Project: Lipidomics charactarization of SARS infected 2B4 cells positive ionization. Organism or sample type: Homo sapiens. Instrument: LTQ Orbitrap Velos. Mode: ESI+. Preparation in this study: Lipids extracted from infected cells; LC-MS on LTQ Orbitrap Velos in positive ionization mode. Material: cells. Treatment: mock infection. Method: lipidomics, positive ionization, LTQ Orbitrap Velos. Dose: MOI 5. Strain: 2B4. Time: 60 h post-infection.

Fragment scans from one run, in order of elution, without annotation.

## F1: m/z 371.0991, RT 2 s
91.057 ... 161, 111.043 ... 16, 129.054 ... 13, 149.045 ... 25, 167.054 ... 12, 181.989 ... 10, 266.997 ... 49, 268.978 ... 78, 281.050 ... 29, 285.009 ... 999, 299.061 ... 48, 339.036 ... 22, 355.069 ... 416, 364.955 ... 11

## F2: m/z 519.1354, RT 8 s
280.986 ... 243, 404.881 ... 283, 455.857 ... 233, 456.857 ... 150, 458.351 ... 148, 459.185 ... 129, 475.209 ... 189, 477.831 ... 490, 491.131 ... 131, 500.960 ... 999, 501.929 ... 553, 503.080 ... 528, 507.383 ... 622, 509.893 ... 134

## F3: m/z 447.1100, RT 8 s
91.057 ... 106, 149.023 ... 180, 149.045 ... 316, 151.040 ... 122, 158.964 ... 102, 167.056 ... 146, 216.949 ... 188, 241.104 ... 90, 261.072 ... 315, 343.015 ... 481, 359.027 ... 204, 360.026 ... 158, 361.025 ... 999, 389.121 ... 89

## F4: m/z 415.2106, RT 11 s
91.034 ... 34, 119.032 ... 999, 126.960 ... 70, 132.965 ... 60, 144.986 ... 15, 151.000 ... 20, 247.023 ... 35, 259.042 ... 24, 277.079 ... 83, 279.061 ... 39, 295.058 ... 273, 300.924 ... 16, 397.058 ... 106, 398.006 ... 23

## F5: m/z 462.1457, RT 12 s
136.949 ... 267, 154.960 ... 213, 177.977 ... 195, 178.959 ... 267, 187.946 ... 310, 205.956 ... 999, 211.945 ... 258, 228.972 ... 434, 229.956 ... 865, 279.887 ... 181, 297.897 ... 420, 362.908 ... 194, 392.870 ... 335, 402.960 ... 356

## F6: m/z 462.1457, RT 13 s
267.311 ... 24, 355.273 ... 40, 367.939 ... 34, 399.090 ... 25, 401.962 ... 49, 417.187 ... 21, 420.904 ... 125, 426.027 ... 22, 427.168 ... 28, 438.852 ... 30, 444.274 ... 183, 445.135 ... 999, 452.967 ... 28, 462.148 ... 29

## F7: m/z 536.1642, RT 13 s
91.057 ... 41, 149.045 ... 539, 167.055 ... 174, 221.084 ... 93, 223.063 ... 69, 225.042 ... 64, 239.095 ... 56, 281.051 ... 615, 299.061 ... 999, 326.965 ... 43, 341.017 ... 66, 344.976 ... 354, 359.028 ... 129, 415.035 ... 119

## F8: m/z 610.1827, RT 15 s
91.057 ... 54, 149.044 ... 128, 167.055 ... 50, 221.084 ... 236, 239.094 ... 157, 268.977 ... 25, 281.050 ... 144, 285.009 ... 375, 299.061 ... 202, 344.975 ... 63, 355.069 ... 999, 400.983 ... 87, 415.034 ... 73, 418.993 ... 59

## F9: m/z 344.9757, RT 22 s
213.073 ... 26, 233.086 ... 26, 288.252 ... 28, 299.161 ... 40, 301.100 ... 38, 309.231 ... 26, 310.083 ... 27, 313.068 ... 27, 314.982 ... 32, 317.200 ... 30, 326.257 ... 200, 327.136 ... 999, 328.127 ... 133, 328.910 ... 135

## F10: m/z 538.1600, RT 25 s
149.044 ... 749, 151.041 ... 199, 167.055 ... 228, 281.050 ... 582, 282.051 ... 293, 283.048 ... 590, 299.061 ... 999, 300.061 ... 510, 301.058 ... 992, 344.975 ... 162, 346.973 ... 302, 361.024 ... 175, 417.033 ... 585, 521.916 ... 261

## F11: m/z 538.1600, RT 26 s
280.981 ... 91, 282.974 ... 82, 478.291 ... 66, 494.193 ... 105, 502.259 ... 66, 503.296 ... 75, 505.079 ... 312, 519.258 ... 335, 520.284 ... 777, 521.133 ... 999, 526.372 ... 147, 528.489 ... 160, 529.207 ... 111, 529.852 ... 150

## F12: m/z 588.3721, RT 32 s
383.224 ... 161, 399.169 ... 424, 526.364 ... 93, 528.319 ... 93, 535.298 ... 159, 544.271 ... 130, 552.401 ... 153, 553.318 ... 852, 570.307 ... 999, 571.294 ... 958, 575.604 ... 193, 576.608 ... 114, 578.431 ... 98, 579.622 ... 738

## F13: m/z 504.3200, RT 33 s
90.091 ... 73, 108.044 ... 999, 121.028 ... 670, 122.031 ... 77, 133.086 ... 237, 177.112 ... 56, 197.059 ... 116, 333.075 ... 91, 334.079 ... 62, 395.067 ... 65, 409.105 ... 220, 410.109 ... 158, 411.062 ... 115, 486.100 ... 145

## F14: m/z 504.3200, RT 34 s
415.199 ... 77, 444.254 ... 65, 459.281 ... 88, 460.211 ... 126, 468.261 ... 113, 469.238 ... 266, 485.278 ... 59, 486.249 ... 815, 487.232 ... 766, 492.580 ... 999, 493.371 ... 102, 495.103 ... 394, 495.876 ... 301, 498.091 ... 110

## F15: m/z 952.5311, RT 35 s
884.664 ... 183, 892.469 ... 209, 906.274 ... 165, 908.445 ... 209, 916.373 ... 173, 925.428 ... 168, 928.887 ... 313, 932.615 ... 214, 934.607 ... 999, 935.423 ... 356, 936.130 ... 160, 938.807 ... 431, 940.517 ... 235, 943.448 ... 217

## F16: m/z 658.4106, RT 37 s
497.398 ... 89, 605.382 ... 127, 614.319 ... 114, 615.342 ... 90, 622.294 ... 113, 623.451 ... 201, 640.336 ... 626, 641.326 ... 999, 645.919 ... 396, 647.031 ... 94, 648.614 ... 94, 649.743 ... 531, 650.376 ... 185, 658.406 ... 246

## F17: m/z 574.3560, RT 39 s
385.361 ... 153, 399.168 ... 101, 411.330 ... 153, 514.311 ... 99, 521.357 ... 86, 530.300 ... 179, 531.302 ... 81, 538.216 ... 178, 539.338 ... 486, 556.320 ... 999, 557.288 ... 689, 558.130 ... 78, 565.228 ... 455, 565.926 ... 241

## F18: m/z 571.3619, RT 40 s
309.239 ... 70, 486.312 ... 60, 527.297 ... 137, 528.281 ... 185, 535.326 ... 155, 536.378 ... 142, 543.405 ... 61, 546.593 ... 56, 549.547 ... 75, 553.331 ... 999, 554.378 ... 459, 561.564 ... 96, 562.334 ... 225, 562.937 ... 123

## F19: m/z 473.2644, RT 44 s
401.357 ... 58, 411.184 ... 73, 413.138 ... 118, 416.144 ... 62, 417.092 ... 78, 429.199 ... 150, 431.183 ... 96, 437.250 ... 90, 438.143 ... 61, 445.151 ... 65, 455.166 ... 999, 456.186 ... 268, 464.056 ... 179, 464.911 ... 109

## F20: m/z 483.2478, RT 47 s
213.022 ... 61, 227.130 ... 150, 295.098 ... 40, 397.182 ... 43, 415.175 ... 999, 422.904 ... 57, 439.245 ... 112, 447.251 ... 46, 465.162 ... 763, 466.262 ... 286, 467.140 ... 39, 471.957 ... 42, 474.093 ... 121, 475.058 ... 53

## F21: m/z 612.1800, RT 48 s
149.044 ... 190, 184.073 ... 132, 221.084 ... 284, 239.094 ... 185, 281.049 ... 113, 285.009 ... 336, 286.008 ... 116, 287.006 ... 202, 299.063 ... 167, 301.059 ... 141, 355.069 ... 642, 356.070 ... 370, 357.067 ... 999, 420.990 ... 122

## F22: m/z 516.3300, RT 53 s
373.288 ... 126, 417.416 ... 104, 456.421 ... 100, 460.382 ... 245, 471.502 ... 110, 472.172 ... 208, 473.282 ... 106, 480.278 ... 130, 481.210 ... 213, 493.943 ... 109, 498.269 ... 866, 499.277 ... 999, 507.133 ... 438, 507.748 ... 101

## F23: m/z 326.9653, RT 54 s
95.086 ... 30, 98.984 ... 696, 109.102 ... 23, 120.048 ... 23, 133.086 ... 32, 153.069 ... 21, 174.992 ... 163, 229.100 ... 18, 233.036 ... 53, 251.047 ... 25, 285.011 ... 32, 308.061 ... 40, 311.941 ... 26, 326.962 ... 999

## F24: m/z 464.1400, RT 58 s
124.964 ... 147, 153.855 ... 170, 189.019 ... 218, 193.204 ... 178, 218.136 ... 171, 223.162 ... 201, 233.763 ... 205, 299.025 ... 190, 312.235 ... 169, 328.179 ... 219, 336.128 ... 209, 404.940 ... 999, 416.506 ... 178, 445.998 ... 408

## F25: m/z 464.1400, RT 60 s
171.147 ... 54, 226.248 ... 58, 404.162 ... 127, 405.206 ... 52, 418.321 ... 58, 420.212 ... 113, 421.501 ... 59, 428.110 ... 56, 429.172 ... 198, 445.379 ... 117, 446.253 ... 999, 447.121 ... 930, 455.061 ... 125, 455.692 ... 109

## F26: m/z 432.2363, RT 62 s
98.984 ... 999, 133.086 ... 36, 208.952 ... 145, 209.954 ... 19, 210.950 ... 196, 212.946 ... 19, 280.776 ... 13, 312.295 ... 17, 320.916 ... 16, 344.015 ... 48, 361.022 ... 32, 362.025 ... 79, 396.066 ... 30, 414.080 ... 513

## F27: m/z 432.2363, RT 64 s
208.893 ... 73, 210.930 ... 75, 318.958 ... 138, 319.947 ... 74, 320.892 ... 843, 321.844 ... 108, 322.871 ... 516, 342.029 ... 63, 343.028 ... 66, 343.965 ... 149, 397.171 ... 50, 414.068 ... 999, 415.206 ... 752, 423.211 ... 58

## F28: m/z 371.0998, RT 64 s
91.057 ... 117, 129.054 ... 19, 133.085 ... 24, 149.044 ... 36, 167.055 ... 18, 266.997 ... 31, 268.262 ... 72, 268.978 ... 64, 281.051 ... 28, 285.009 ... 999, 299.062 ... 39, 315.285 ... 13, 339.035 ... 23, 355.069 ... 374

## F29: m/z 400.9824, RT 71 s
283.288 ... 121, 297.298 ... 106, 299.173 ... 206, 300.176 ... 405, 301.159 ... 187, 311.304 ... 125, 329.169 ... 111, 357.099 ... 158, 365.238 ... 142, 382.280 ... 214, 383.191 ... 999, 384.195 ... 176, 385.984 ... 222, 392.716 ... 192

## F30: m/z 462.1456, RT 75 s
345.277 ... 39, 402.211 ... 35, 417.091 ... 66, 418.343 ... 32, 427.215 ... 57, 429.154 ... 35, 431.110 ... 36, 440.465 ... 28, 443.506 ... 75, 444.281 ... 294, 445.113 ... 999, 446.257 ... 26, 453.112 ... 67, 455.913 ... 25

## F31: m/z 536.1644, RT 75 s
149.044 ... 505, 167.055 ... 175, 221.084 ... 107, 223.063 ... 80, 225.043 ... 66, 239.094 ... 51, 281.050 ... 611, 299.061 ... 999, 326.966 ... 45, 341.016 ... 69, 344.976 ... 349, 359.027 ... 139, 415.035 ... 123, 520.917 ... 112

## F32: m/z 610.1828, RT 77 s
91.057 ... 38, 149.044 ... 129, 167.055 ... 42, 221.083 ... 222, 239.094 ... 131, 268.977 ... 27, 281.050 ... 122, 285.009 ... 371, 299.061 ... 205, 344.974 ... 55, 355.069 ... 999, 400.984 ... 96, 415.033 ... 66, 418.994 ... 68

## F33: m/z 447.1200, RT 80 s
141.140 ... 31, 289.140 ... 34, 343.014 ... 46, 385.267 ... 23, 403.182 ... 51, 411.197 ... 27, 415.135 ... 48, 416.223 ... 123, 428.182 ... 38, 429.178 ... 195, 430.286 ... 100, 431.065 ... 999, 437.867 ... 46, 438.749 ... 28

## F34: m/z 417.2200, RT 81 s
119.032 ... 824, 120.029 ... 427, 121.067 ... 161, 279.102 ... 90, 296.220 ... 183, 297.063 ... 257, 329.130 ... 110, 373.157 ... 115, 381.297 ... 129, 399.158 ... 999, 400.213 ... 396, 401.079 ... 243, 407.761 ... 111, 408.987 ... 122

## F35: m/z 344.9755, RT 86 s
217.166 ... 20, 233.181 ... 28, 283.299 ... 22, 285.187 ... 21, 289.162 ... 25, 299.113 ... 22, 301.042 ... 38, 313.180 ... 37, 315.021 ... 34, 317.217 ... 34, 326.179 ... 149, 327.128 ... 999, 328.138 ... 67, 329.037 ... 121

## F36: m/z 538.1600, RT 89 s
149.045 ... 635, 167.055 ... 262, 281.051 ... 533, 282.052 ... 250, 283.048 ... 541, 299.061 ... 860, 300.061 ... 451, 301.058 ... 999, 346.974 ... 314, 361.026 ... 235, 417.034 ... 575, 460.951 ... 234, 521.918 ... 327, 522.915 ... 284

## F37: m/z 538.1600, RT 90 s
281.089 ... 79, 282.129 ... 38, 283.042 ... 92, 339.350 ... 12, 501.578 ... 11, 504.171 ... 28, 505.135 ... 386, 519.345 ... 45, 520.304 ... 195, 521.160 ... 999, 521.995 ... 35, 523.026 ... 13, 526.758 ... 13, 529.055 ... 15

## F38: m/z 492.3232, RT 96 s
404.068 ... 115, 420.233 ... 84, 432.271 ... 84, 436.214 ... 166, 439.240 ... 170, 447.206 ... 133, 448.222 ... 110, 470.270 ... 94, 474.191 ... 843, 475.218 ... 999, 476.131 ... 98, 481.000 ... 108, 482.908 ... 223, 483.872 ... 412

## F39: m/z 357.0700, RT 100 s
91.057 ... 182, 108.044 ... 254, 222.114 ... 24, 263.046 ... 26, 268.981 ... 33, 268.991 ... 34, 270.974 ... 70, 278.281 ... 24, 285.009 ... 238, 286.009 ... 186, 287.006 ... 999, 320.034 ... 23, 348.983 ... 23, 357.066 ... 921

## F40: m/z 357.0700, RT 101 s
245.140 ... 111, 267.178 ... 212, 268.056 ... 80, 268.934 ... 398, 283.227 ... 88, 285.295 ... 51, 287.091 ... 60, 300.138 ... 74, 311.236 ... 74, 313.045 ... 62, 321.245 ... 101, 327.095 ... 218, 339.039 ... 999, 340.080 ... 358

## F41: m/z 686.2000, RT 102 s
341.026 ... 143, 342.973 ... 77, 355.085 ... 90, 356.067 ... 91, 357.156 ... 185, 429.083 ... 615, 430.148 ... 463, 431.109 ... 999, 642.320 ... 99, 650.193 ... 68, 651.408 ... 57, 668.431 ... 395, 669.364 ... 260, 674.358 ... 342

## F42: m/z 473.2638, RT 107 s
309.150 ... 63, 399.180 ... 109, 411.319 ... 91, 413.207 ... 354, 416.117 ... 242, 417.265 ... 302, 429.076 ... 274, 431.191 ... 365, 437.506 ... 81, 455.164 ... 999, 456.270 ... 664, 458.320 ... 73, 463.687 ... 110, 464.502 ... 170

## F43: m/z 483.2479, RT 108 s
199.094 ... 59, 213.103 ... 33, 227.070 ... 130, 397.099 ... 60, 415.199 ... 999, 423.420 ... 53, 439.201 ... 116, 441.371 ... 33, 447.202 ... 156, 448.139 ... 35, 461.509 ... 32, 465.099 ... 619, 466.153 ... 252, 474.452 ... 189

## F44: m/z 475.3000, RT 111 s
295.070 ... 15, 363.163 ... 184, 398.190 ... 15, 415.200 ... 84, 416.218 ... 303, 417.757 ... 16, 419.218 ... 999, 431.255 ... 18, 439.273 ... 17, 452.830 ... 17, 457.243 ... 110, 458.295 ... 48, 463.683 ... 33, 466.551 ... 22

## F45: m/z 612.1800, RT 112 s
149.044 ... 194, 221.084 ... 279, 223.081 ... 123, 239.095 ... 144, 281.051 ... 102, 285.009 ... 295, 286.008 ... 115, 287.008 ... 194, 299.061 ... 175, 355.069 ... 580, 356.069 ... 355, 357.066 ... 999, 402.982 ... 112, 417.032 ... 98

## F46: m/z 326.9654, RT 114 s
95.085 ... 14, 98.984 ... 603, 120.047 ... 18, 133.085 ... 28, 153.070 ... 15, 174.992 ... 160, 233.035 ... 45, 268.977 ... 16, 285.007 ... 28, 297.006 ... 12, 308.063 ... 37, 309.064 ... 16, 311.938 ... 24, 326.962 ... 999

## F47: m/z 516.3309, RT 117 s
401.224 ... 110, 415.159 ... 192, 453.171 ... 89, 455.297 ... 109, 460.242 ... 293, 472.299 ... 135, 473.253 ... 117, 481.044 ... 453, 497.554 ... 141, 498.210 ... 963, 499.202 ... 999, 500.009 ... 143, 504.958 ... 98, 507.933 ... 252

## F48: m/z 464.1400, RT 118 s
95.109 ... 195, 123.055 ... 326, 170.828 ... 163, 207.987 ... 143, 224.783 ... 145, 264.281 ... 158, 311.297 ... 145, 346.924 ... 170, 386.928 ... 182, 404.940 ... 999, 422.949 ... 219

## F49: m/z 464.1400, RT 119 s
339.355 ... 53, 365.963 ... 39, 390.154 ... 53, 404.157 ... 44, 411.718 ... 42, 415.852 ... 36, 419.930 ... 53, 428.193 ... 95, 429.264 ... 88, 445.350 ... 41, 446.172 ... 720, 447.091 ... 999, 455.044 ... 239, 455.947 ... 127

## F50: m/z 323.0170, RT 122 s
98.984 ... 18, 163.113 ... 5, 175.002 ... 5, 251.033 ... 34, 295.023 ... 37, 304.023 ... 108, 305.027 ... 37, 305.172 ... 7, 323.018 ... 999

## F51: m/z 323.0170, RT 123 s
211.105 ... 104, 249.205 ... 97, 263.123 ... 81, 267.260 ... 55, 277.218 ... 150, 279.138 ... 103, 281.065 ... 96, 287.258 ... 99, 288.093 ... 157, 295.204 ... 144, 304.262 ... 137, 305.127 ... 999, 305.973 ... 295, 306.920 ... 63

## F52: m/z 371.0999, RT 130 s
91.057 ... 148, 121.098 ... 14, 129.054 ... 19, 133.085 ... 19, 149.045 ... 51, 247.013 ... 13, 266.999 ... 47, 268.263 ... 33, 268.978 ... 72, 281.049 ... 17, 285.009 ... 999, 299.061 ... 50, 339.040 ... 28, 355.069 ... 410

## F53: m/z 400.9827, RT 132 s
283.320 ... 88, 299.172 ... 146, 300.242 ... 560, 301.219 ... 120, 327.186 ... 121, 339.139 ... 118, 345.159 ... 102, 357.225 ... 119, 365.372 ... 99, 373.300 ... 85, 382.313 ... 230, 383.289 ... 999, 384.252 ... 197, 385.988 ... 275

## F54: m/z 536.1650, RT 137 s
149.045 ... 418, 167.055 ... 133, 221.084 ... 114, 223.063 ... 80, 225.042 ... 31, 239.094 ... 49, 281.051 ... 619, 299.061 ... 999, 326.965 ... 25, 341.017 ... 87, 344.976 ... 255, 359.028 ... 155, 415.035 ... 343, 520.917 ... 81

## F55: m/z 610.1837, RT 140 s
91.057 ... 48, 149.044 ... 140, 167.055 ... 47, 221.084 ... 258, 239.094 ... 147, 266.999 ... 24, 281.050 ... 117, 285.009 ... 392, 299.061 ... 207, 344.975 ... 59, 355.069 ... 999, 400.984 ... 90, 415.035 ... 84, 418.994 ... 65

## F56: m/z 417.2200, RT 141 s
119.085 ... 999, 120.089 ... 673, 121.092 ... 160, 173.935 ... 17, 178.054 ... 15, 238.072 ... 14, 253.995 ... 15, 277.930 ... 14, 278.201 ... 14, 338.759 ... 15, 346.973 ... 55, 377.317 ... 16, 396.126 ... 17, 417.225 ... 107

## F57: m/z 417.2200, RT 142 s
119.051 ... 912, 120.024 ... 638, 120.977 ... 204, 133.000 ... 64, 296.177 ... 187, 297.140 ... 318, 329.092 ... 100, 357.076 ... 104, 373.248 ... 94, 395.356 ... 73, 399.161 ... 999, 400.144 ... 278, 400.951 ... 250, 407.987 ... 98

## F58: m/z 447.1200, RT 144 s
141.100 ... 25, 289.143 ... 17, 307.163 ... 20, 340.216 ... 15, 343.105 ... 29, 387.130 ... 13, 391.192 ... 23, 403.186 ... 23, 412.059 ... 16, 416.245 ... 90, 429.219 ... 223, 430.137 ... 117, 431.096 ... 999, 438.365 ... 33

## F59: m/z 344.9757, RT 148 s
233.187 ... 48, 242.226 ... 18, 283.217 ... 43, 285.174 ... 29, 288.270 ... 41, 301.276 ... 32, 302.189 ... 19, 309.900 ... 23, 315.029 ... 63, 317.142 ... 32, 326.359 ... 136, 327.110 ... 999, 328.164 ... 137, 328.992 ... 122

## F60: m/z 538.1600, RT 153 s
149.044 ... 663, 167.055 ... 206, 281.050 ... 490, 282.051 ... 198, 283.047 ... 584, 299.061 ... 812, 300.061 ... 441, 301.058 ... 999, 346.973 ... 338, 361.025 ... 227, 417.033 ... 613, 460.949 ... 230, 521.917 ... 330, 522.914 ... 321

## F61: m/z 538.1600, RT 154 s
280.991 ... 104, 282.007 ... 32, 283.011 ... 116, 477.297 ... 14, 494.228 ... 23, 504.174 ... 19, 505.079 ... 345, 519.169 ... 35, 520.149 ... 200, 521.127 ... 999, 522.162 ... 35, 523.062 ... 17, 528.549 ... 18, 529.249 ... 19

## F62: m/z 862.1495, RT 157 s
700.412 ... 32, 809.189 ... 208, 818.575 ... 41, 822.552 ... 25, 825.940 ... 38, 827.111 ... 630, 837.650 ... 21, 840.420 ... 53, 843.328 ... 22, 844.217 ... 118, 845.136 ... 999, 846.687 ... 40, 847.390 ... 42, 855.556 ... 20

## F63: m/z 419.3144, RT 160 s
127.009 ... 329, 265.301 ... 161, 275.115 ... 478, 293.229 ... 161, 297.073 ... 109, 359.128 ... 168, 363.159 ... 999, 375.295 ... 94, 383.288 ... 132, 397.345 ... 114, 401.161 ... 804, 402.056 ... 855, 403.037 ... 234, 408.027 ... 97

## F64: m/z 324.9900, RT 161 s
165.088 ... 11, 252.037 ... 14, 269.130 ... 16, 296.027 ... 17, 297.008 ... 12, 306.029 ... 25, 307.031 ... 7, 309.959 ... 7, 313.001 ... 11, 324.985 ... 999

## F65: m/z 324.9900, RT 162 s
211.183 ... 64, 250.984 ... 99, 255.233 ... 186, 263.295 ... 59, 265.047 ... 130, 268.137 ... 67, 269.123 ... 236, 279.210 ... 125, 281.095 ... 80, 288.185 ... 56, 297.137 ... 123, 306.227 ... 137, 307.167 ... 999, 308.196 ... 301

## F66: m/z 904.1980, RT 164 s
593.392 ... 189, 667.939 ... 122, 763.865 ... 126, 816.480 ... 316, 832.297 ... 130, 845.377 ... 284, 860.352 ... 486, 862.921 ... 131, 868.367 ... 156, 869.231 ... 153, 882.576 ... 164, 886.428 ... 762, 887.244 ... 587, 891.362 ... 999

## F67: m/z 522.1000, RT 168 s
108.044 ... 20, 117.047 ... 6, 182.060 ... 20, 184.073 ... 60, 271.140 ... 7, 437.794 ... 7, 462.927 ... 15, 480.939 ... 13, 485.072 ... 15, 486.076 ... 21, 503.992 ... 20, 504.092 ... 119, 505.099 ... 45, 522.104 ... 999

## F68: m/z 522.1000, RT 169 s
183.973 ... 152, 377.283 ... 31, 462.289 ... 54, 463.090 ... 30, 478.182 ... 55, 478.814 ... 31, 485.192 ... 40, 486.135 ... 90, 487.319 ... 39, 503.131 ... 279, 504.202 ... 999, 505.127 ... 998, 506.311 ... 76, 513.321 ... 50

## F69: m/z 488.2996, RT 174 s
295.166 ... 44, 400.976 ... 74, 415.177 ... 999, 429.209 ... 80, 443.352 ... 48, 444.211 ... 106, 445.242 ... 67, 452.116 ... 41, 465.896 ... 41, 470.097 ... 245, 471.127 ... 270, 472.177 ... 49, 479.038 ... 98, 479.877 ... 97

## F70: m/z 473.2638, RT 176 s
375.340 ... 142, 387.210 ... 102, 397.359 ... 160, 411.265 ... 140, 413.130 ... 354, 416.236 ... 236, 417.238 ... 176, 429.301 ... 345, 431.127 ... 417, 450.981 ... 171, 455.276 ... 999, 456.267 ... 499, 463.916 ... 184, 465.082 ... 336

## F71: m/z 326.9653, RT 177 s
98.984 ... 441, 133.086 ... 21, 153.070 ... 10, 174.992 ... 113, 233.036 ... 27, 251.046 ... 15, 256.972 ... 10, 285.007 ... 22, 296.914 ... 12, 297.008 ... 21, 308.061 ... 36, 309.067 ... 18, 311.940 ... 17, 326.962 ... 999

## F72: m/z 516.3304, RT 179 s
102.128 ... 999, 103.039 ... 37, 404.212 ... 62, 454.781 ... 37, 500.207 ... 33

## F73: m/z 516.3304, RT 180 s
373.314 ... 209, 456.453 ... 119, 457.359 ... 146, 460.324 ... 245, 472.198 ... 299, 473.399 ... 98, 480.271 ... 192, 481.216 ... 330, 488.282 ... 132, 497.582 ... 157, 498.271 ... 793, 499.240 ... 999, 500.204 ... 81, 507.294 ... 128

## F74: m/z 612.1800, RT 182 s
149.044 ... 151, 221.084 ... 314, 223.080 ... 129, 239.094 ... 180, 285.009 ... 377, 286.010 ... 151, 287.007 ... 269, 299.061 ... 184, 301.057 ... 106, 355.069 ... 642, 356.069 ... 402, 357.066 ... 999, 402.979 ... 117, 417.033 ... 123

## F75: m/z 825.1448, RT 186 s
513.465 ... 72, 625.686 ... 77, 639.657 ... 331, 640.530 ... 340, 737.542 ... 93, 767.421 ... 137, 781.399 ... 161, 789.161 ... 106, 790.411 ... 138, 793.555 ... 78, 806.309 ... 159, 807.298 ... 999, 808.318 ... 273, 812.880 ... 254

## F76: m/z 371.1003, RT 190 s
91.057 ... 141, 111.044 ... 27, 129.055 ... 30, 133.086 ... 29, 149.045 ... 52, 267.001 ... 37, 268.262 ... 34, 268.978 ... 84, 281.051 ... 28, 285.009 ... 999, 296.160 ... 19, 299.060 ... 37, 339.038 ... 28, 355.069 ... 345

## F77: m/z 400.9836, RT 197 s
201.164 ... 132, 227.129 ... 67, 299.028 ... 173, 300.163 ... 344, 301.150 ... 121, 311.341 ... 70, 355.207 ... 102, 357.092 ... 73, 365.303 ... 159, 382.268 ... 158, 383.219 ... 999, 384.128 ... 228, 385.925 ... 554, 392.732 ... 120

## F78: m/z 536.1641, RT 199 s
149.044 ... 407, 167.055 ... 150, 221.084 ... 101, 223.063 ... 91, 225.042 ... 30, 239.094 ... 56, 281.050 ... 606, 299.061 ... 999, 326.965 ... 34, 341.017 ... 70, 344.976 ... 243, 359.027 ... 145, 415.035 ... 323, 520.917 ... 34

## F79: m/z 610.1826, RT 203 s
91.057 ... 34, 149.044 ... 128, 167.055 ... 48, 221.084 ... 216, 239.094 ... 143, 268.978 ... 24, 281.051 ... 123, 285.009 ... 346, 299.061 ... 210, 344.976 ... 52, 355.069 ... 999, 400.984 ... 100, 415.035 ... 71, 418.994 ... 72

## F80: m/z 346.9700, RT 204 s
108.044 ... 999, 109.047 ... 56, 119.006 ... 25, 187.955 ... 24, 219.062 ... 24, 239.081 ... 81, 254.044 ... 61, 269.978 ... 74, 271.957 ... 49, 302.062 ... 23, 311.040 ... 131, 318.042 ... 26, 329.051 ... 481, 346.970 ... 52

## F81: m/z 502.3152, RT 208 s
95.085 ... 308, 119.085 ... 498, 121.028 ... 437, 121.064 ... 344, 121.982 ... 293, 128.953 ... 301, 133.085 ... 511, 165.089 ... 353, 209.110 ... 313, 246.995 ... 292, 345.186 ... 350, 361.269 ... 342, 407.445 ... 313, 485.123 ... 999

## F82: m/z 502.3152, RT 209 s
280.993 ... 125, 361.284 ... 268, 398.709 ... 48, 415.186 ... 166, 441.327 ... 37, 458.358 ... 39, 465.834 ... 58, 467.025 ... 51, 471.516 ... 34, 474.410 ... 35, 484.151 ... 339, 485.299 ... 999, 493.060 ... 89, 494.178 ... 35

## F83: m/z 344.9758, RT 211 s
213.074 ... 13, 243.094 ... 12, 283.091 ... 19, 284.138 ... 26, 289.149 ... 13, 299.292 ... 25, 300.111 ... 12, 303.252 ... 16, 309.178 ... 21, 313.380 ... 11, 315.056 ... 25, 326.098 ... 139, 327.076 ... 999, 328.685 ... 241

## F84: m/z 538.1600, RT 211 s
149.045 ... 800, 151.041 ... 201, 167.055 ... 278, 281.050 ... 521, 282.051 ... 208, 283.048 ... 582, 299.061 ... 850, 300.062 ... 395, 301.058 ... 999, 346.973 ... 434, 417.033 ... 214, 460.950 ... 238, 521.917 ... 353, 522.914 ... 219

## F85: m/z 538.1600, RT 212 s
281.006 ... 67, 282.023 ... 40, 283.018 ... 94, 505.063 ... 391, 520.062 ... 107, 521.131 ... 999

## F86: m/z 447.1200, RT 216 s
91.057 ... 74, 119.086 ... 90, 128.953 ... 273, 149.045 ... 326, 151.040 ... 100, 158.966 ... 68, 167.055 ... 113, 174.938 ... 216, 326.984 ... 95, 341.011 ... 71, 343.015 ... 460, 359.028 ... 183, 360.024 ... 116, 361.025 ... 999

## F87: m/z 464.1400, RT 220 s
311.149 ... 35, 327.909 ... 94, 328.914 ... 96, 348.086 ... 37, 378.842 ... 42, 404.118 ... 59, 404.981 ... 47, 408.079 ... 40, 416.723 ... 49, 441.884 ... 36, 446.136 ... 739, 447.136 ... 999, 453.037 ... 36, 455.094 ... 156

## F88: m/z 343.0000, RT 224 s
227.179 ... 28, 231.103 ... 40, 240.261 ... 181, 243.049 ... 166, 269.250 ... 27, 285.155 ... 36, 299.129 ... 62, 307.273 ... 31, 313.051 ... 100, 324.303 ... 119, 325.172 ... 450, 326.029 ... 107, 326.979 ... 999, 334.033 ... 30

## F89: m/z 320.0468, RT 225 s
105.033 ... 35, 128.953 ... 999, 144.926 ... 39, 153.871 ... 36, 174.038 ... 87, 199.048 ... 37, 201.112 ... 93, 234.917 ... 155, 246.021 ... 38, 257.184 ... 38, 268.977 ... 159, 269.706 ... 35, 285.006 ... 53, 304.311 ... 37

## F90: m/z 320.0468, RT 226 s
175.198 ... 29, 201.205 ... 35, 209.935 ... 29, 229.231 ... 40, 235.003 ... 28, 240.152 ... 37, 249.159 ... 30, 250.138 ... 63, 284.263 ... 52, 284.978 ... 320, 302.039 ... 510, 302.978 ... 999, 303.753 ... 37, 306.105 ... 31

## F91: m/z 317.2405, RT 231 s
115.875 ... 565, 146.078 ... 602, 180.895 ... 999, 257.231 ... 507, 260.220 ... 557, 317.237 ... 660
